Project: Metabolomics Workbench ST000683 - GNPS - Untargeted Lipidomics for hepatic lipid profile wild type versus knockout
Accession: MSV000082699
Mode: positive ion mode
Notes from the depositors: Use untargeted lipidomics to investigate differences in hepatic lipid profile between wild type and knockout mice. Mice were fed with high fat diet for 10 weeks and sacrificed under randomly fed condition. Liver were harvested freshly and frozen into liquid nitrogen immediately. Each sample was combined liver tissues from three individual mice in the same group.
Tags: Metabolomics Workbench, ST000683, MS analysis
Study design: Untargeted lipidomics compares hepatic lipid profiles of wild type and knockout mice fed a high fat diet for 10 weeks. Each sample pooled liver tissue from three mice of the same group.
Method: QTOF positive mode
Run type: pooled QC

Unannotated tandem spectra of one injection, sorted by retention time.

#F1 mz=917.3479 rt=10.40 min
strong (>30%): 612.8826 917.3425 613.8893
medium (5-30%): 611.8782 614.8945
weak (<5%): 914.4109 610.9295 615.8946

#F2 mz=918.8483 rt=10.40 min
strong (>30%): 613.8893 614.8933
medium (5-30%): 918.8427 612.8845 615.8976
weak (<5%): 88.1127 916.4204

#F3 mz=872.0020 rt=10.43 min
strong (>30%): 575.4987 599.5004 574.5052 573.4781 855.7494
medium (5-30%): 551.5039 601.5107 576.5132 601.5327 577.5349 599.5239 600.4995 549.4941 854.8489 854.8162 574.5730 784.5518 572.5683 855.7021 598.5007 853.8529 836.7497

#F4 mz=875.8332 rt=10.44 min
strong (>30%): 602.5201 578.5192 576.5042 601.5167 575.5010 577.5160 858.7610
medium (5-30%): 604.5355 603.5333 574.4908 840.7518 263.2365 580.5355
weak (<5%): 872.9959 573.4858 313.2737 552.5054 579.5319 339.2893 265.2519 264.2398 551.5009

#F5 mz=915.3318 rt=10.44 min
strong (>30%): 915.3320 611.8790 610.8719 612.8858
medium (5-30%): 613.8901
weak (<5%): 609.8671 59.0630 614.8950 912.4109 897.8693 601.5151

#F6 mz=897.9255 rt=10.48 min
strong (>30%): 599.5023 600.5055 577.5206 601.5196 881.7603 880.7564 624.5139 576.4959 625.5214 598.4956 880.7220
medium (5-30%): 602.5264 600.6018 810.5802 575.5049 578.5181 880.8159 598.5773 623.5087 616.6261 88.1121

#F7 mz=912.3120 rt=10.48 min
strong (>30%): 912.3145 591.5336 894.8637
medium (5-30%): 895.7703 625.5192 608.8610 613.5187 609.8684 607.8564 614.6229 610.8740 611.8770 264.2681 287.2377 639.5359 615.5387 565.5182 611.5038 627.5334 589.5203 612.8896 599.5046

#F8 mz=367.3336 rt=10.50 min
strong (>30%): 88.1133 367.3358 89.1159
medium (5-30%): 255.2088 159.1159
weak (<5%): 145.1006 161.1318 173.1310 147.1166 241.1958 199.1500 227.1824 322.3025 131.0858 259.2443 187.1489 201.1650 133.0990 322.3174 119.0851 213.1610 149.1324

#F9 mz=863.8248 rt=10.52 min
strong (>30%): 564.5067 590.5229 566.5225 563.5014 576.5067 578.5212 604.5378 589.5183 565.5173
medium (5-30%): 577.5157 575.5052 603.5315 592.5355 562.4918 606.5529 591.5331 846.7616 561.4879
weak (<5%): 550.4878 605.5417 552.5062 549.4843

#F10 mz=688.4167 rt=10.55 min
strong (>30%): 369.3490
medium (5-30%): 671.4921 309.2408
weak (<5%): 121.1002 367.3305 229.2024 175.1492 688.4251

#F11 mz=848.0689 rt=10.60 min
strong (>30%): 575.5028 549.4882 551.5088
medium (5-30%): 577.5193 603.5295 548.4711 550.4790 602.5271 577.5410 574.4810 576.5074 602.4899
weak (<5%): 831.7415 574.5042 573.4717 547.4651 563.4823 313.2700 601.5218 265.2622 551.4694 263.2306

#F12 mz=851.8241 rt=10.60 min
strong (>30%): 578.5210 552.5058 577.5181 551.5024
medium (5-30%): 550.4901 606.5529 580.5354
weak (<5%): 549.4875 834.7595 579.5319 605.5425 239.2370 265.2528

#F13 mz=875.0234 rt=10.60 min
strong (>30%): 575.5016 601.5165 577.5166
medium (5-30%): 857.7579 603.5341 576.5063 602.5179 578.5192
weak (<5%): 839.7431 573.4894 263.2328 579.5319 551.5043 265.2510 339.2896 313.2734

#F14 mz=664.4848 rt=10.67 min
strong (>30%): 369.3598 369.3431 629.5262 496.2799 608.3944
medium (5-30%): 608.3759 217.1877 367.3322 552.3273 646.2370 607.3862 552.3511 496.3035 161.1303 273.2617 149.1411 135.1210 496.2581 207.2173
weak (<5%): 440.2131

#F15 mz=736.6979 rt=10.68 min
strong (>30%): 88.1129 701.5728
medium (5-30%): 116.1459 431.2846 88.0796 449.2937 178.9980 719.7266
weak (<5%): 532.8461 369.3640

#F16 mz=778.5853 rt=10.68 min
strong (>30%): 778.5869 116.1432
medium (5-30%): 743.6105 743.6417 473.3263 761.7480
weak (<5%): 761.7225 221.0467 761.7932 725.6124 743.5729 743.6729 387.2920 761.4971 761.7648 193.0138 319.1859 237.0370

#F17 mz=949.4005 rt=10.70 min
strong (>30%): 949.3985 644.9374
medium (5-30%): 645.9476 612.8821 613.8952 301.1409
weak (<5%): 102.1284 933.8076 88.1135 646.9448 643.9183 932.8711 604.5536 602.5192 578.5102 946.7454

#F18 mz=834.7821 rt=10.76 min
strong (>30%): 561.5237 834.7900 537.5262
medium (5-30%): 575.5001 535.5092 589.5542 817.7703 563.5309 563.5519 577.5177
weak (<5%): 184.0704 549.4835 774.5803 817.8222 775.5267 562.5334 563.4991 817.7170 535.8199 774.5166 547.4711

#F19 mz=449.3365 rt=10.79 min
strong (>30%): 449.3380 59.0624
weak (<5%): 88.1195

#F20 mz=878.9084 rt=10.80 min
strong (>30%): 605.5479 577.5167 579.5318
medium (5-30%): 861.7908
weak (<5%): 551.5038 607.5607 606.5566 265.2531 876.0139 578.5234 239.2370 267.2688 580.5396 341.3053 313.2741 549.4873 575.6824 603.6233 633.5828

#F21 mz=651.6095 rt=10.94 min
strong (>30%): 651.6011 369.3492
medium (5-30%): 363.3244
weak (<5%): 375.3258 243.2100 81.0719 203.1776 287.2721 259.2464 257.2247 299.2738 349.3078 175.1475 189.1670 389.3369 443.3823 123.1185 285.2600 147.1162 215.1775 193.1944 161.1348

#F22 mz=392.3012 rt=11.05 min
strong (>30%): 149.0230 150.0265
medium (5-30%): 167.0339 280.1627 168.0376
weak (<5%): 279.1607 71.0873 262.1509 121.0271 57.0719 113.1319 261.1437

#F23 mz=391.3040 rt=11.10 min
strong (>30%): 149.0236
medium (5-30%): 167.0340 279.1595
weak (<5%): 71.0871 113.1331 261.1493 121.0279 57.0727

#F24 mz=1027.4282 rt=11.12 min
strong (>30%): 1027.4337 634.9364
medium (5-30%): 760.0272 635.9523 635.9329 909.7700 926.8246 911.8124 687.6341 633.9493
weak (<5%): 633.9152 1010.9059 634.9623 145.1084 884.8033 967.8786 59.0638 925.8149 534.8398 967.7315 945.8420 926.8664

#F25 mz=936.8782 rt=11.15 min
strong (>30%): 936.8799
medium (5-30%): 635.5831
weak (<5%): 634.5823 637.6017 662.6144 578.5193 552.5005 606.5547 691.6389 633.5727 636.6168 59.0620 607.5594 663.6326 663.6625 605.5373 663.5944 579.5355 901.7362 609.5604 649.6033 919.7867

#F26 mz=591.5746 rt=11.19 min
strong (>30%): 591.5682
weak (<5%): 574.3946 574.4160 301.1298 85.1027 291.2321 57.0725

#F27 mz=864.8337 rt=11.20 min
strong (>30%): 864.8268 591.5688 565.5493
medium (5-30%): 563.5389 577.5182 847.8098 579.5294 593.5803
weak (<5%): 605.5455 619.6052 591.6286 537.5114 806.5768 691.5950 563.7458

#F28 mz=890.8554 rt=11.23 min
strong (>30%): 591.5663 593.5865 617.5858
medium (5-30%): 603.5321 589.5495 873.8204 645.6121 619.6028 575.4955 605.5489 577.5141
weak (<5%): 547.4636 873.8802 647.6351 575.5189 808.5708 590.5284 602.5163 607.5662 873.7717 565.5466 563.5317

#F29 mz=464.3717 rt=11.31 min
strong (>30%): 464.3680 74.0980
medium (5-30%): 431.0762 88.1183 219.0770 447.1158 149.0259
weak (<5%): 447.0785 385.9664 377.2183 377.2484 343.0039 343.0187 429.3446 404.9767 102.1319 404.0556 88.1103 327.0296

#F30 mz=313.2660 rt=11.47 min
strong (>30%): 149.0227 91.0546
medium (5-30%): 205.0859 269.0340 239.0704
weak (<5%): 296.1979 271.9296 105.0281 212.1280 65.0413 295.2639 255.0517 187.0318 137.0692 57.0693 296.1803 295.2273 159.1136 121.0314 296.2226 271.2403 226.9843

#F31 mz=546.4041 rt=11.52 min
strong (>30%): 546.3987
medium (5-30%): 529.3732 403.2322
weak (<5%): 291.2311 133.0862 247.2043 165.0913 177.1127 135.0788 335.2540 209.1147 511.3881 88.1156 121.0634 219.0827 408.8525 487.2801 268.1658 89.0613 427.3168 253.1484 224.0129

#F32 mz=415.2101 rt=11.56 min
strong (>30%): 415.2102 119.0852 302.1395 357.1472
medium (5-30%): 88.1138 398.2916 303.1334 89.1149 355.1231 295.2020 211.0050 380.3252 102.1234 219.0857 381.3153 354.9808 118.9749 295.0432 271.1422 147.0507 102.1318
weak (<5%): 374.3484

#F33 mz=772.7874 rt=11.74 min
strong (>30%): 772.7897 755.7605 475.5239
medium (5-30%): 184.0721
weak (<5%): 571.6125 413.2614 492.5480 517.5012 643.6340 298.2725 97.1010 279.2301 495.2610 712.9343 125.1315 111.1161 671.5484 139.1460 492.5618 413.2827 755.5787 83.0856

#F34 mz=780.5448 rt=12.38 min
strong (>30%): 780.5472
medium (5-30%): 721.4731 597.4851 745.6226
weak (<5%): 744.4672 575.5015 184.0729 475.3296 369.3511 146.9808 763.6353 727.6041
